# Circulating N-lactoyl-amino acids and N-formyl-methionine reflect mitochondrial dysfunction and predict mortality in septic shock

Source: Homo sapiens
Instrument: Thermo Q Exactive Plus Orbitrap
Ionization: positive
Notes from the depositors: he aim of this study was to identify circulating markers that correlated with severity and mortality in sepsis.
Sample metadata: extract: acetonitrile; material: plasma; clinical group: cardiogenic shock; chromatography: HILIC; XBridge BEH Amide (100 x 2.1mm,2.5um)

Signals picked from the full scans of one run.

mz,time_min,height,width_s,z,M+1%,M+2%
129.066,6.68,1.5e6,7,-,-,-
315.065,6.68,1.4e6,8,-,-,-
235.092,6.70,2.8e7,13,1,8,1
346.009,6.70,2.9e6,16,1,10,-
351.151,6.70,1.4e6,8,-,-,-
915.226,6.70,9.3e5,6,1,40,-
293.098,6.72,1.2e9,7,1,11,2
160.060,6.72,2.3e7,7,1,6,1
623.134,6.72,2.2e7,6,1,25,5
132.065,6.72,9.7e6,7,1,5,-
247.092,6.72,4.1e6,8,1,10,-
102.054,6.72,2.5e6,7,1,6,-
953.172,6.72,1.7e6,6,1,34,-
114.055,6.72,1.5e6,7,-,-,-
186.539,6.72,1.3e6,6,-,-,-
73.273,6.72,9.4e5,8,-,-,-
331.044,6.74,2.2e8,7,1,11,2
661.081,6.74,2.0e7,6,1,22,5
372.071,6.74,1.5e7,7,1,14,2
496.063,6.74,5.7e6,6,2,40,-
335.037,6.74,4.2e6,7,1,15,-
353.026,6.74,4.1e6,12,-,-,-
391.065,6.74,3.5e6,7,1,13,-
102.055,6.74,2.4e6,8,1,7,-
371.075,6.74,9.7e5,8,-,-,-
991.118,6.74,9.1e5,7,1,28,-
287.054,6.74,8.7e5,7,-,-,-
315.080,6.81,1.6e8,15,1,11,2
331.053,6.83,7.6e6,8,1,12,-
130.050,6.89,1.3e6,25,1,6,-
337.171,6.93,2.6e6,7,1,13,2
147.076,6.93,1.7e6,25,1,7,2
343.191,6.93,1.4e6,6,1,6,-
295.150,6.97,1.4e6,9,1,14,-
156.077,6.99,6.8e6,24,1,7,-
170.092,6.99,2.3e6,33,-,-,-
110.071,6.99,1.2e6,26,1,5,-
118.086,7.02,1.3e6,78,-,-,-
309.165,7.04,1.2e6,11,1,12,1
128.953,7.19,1.9e6,18,-,-,-
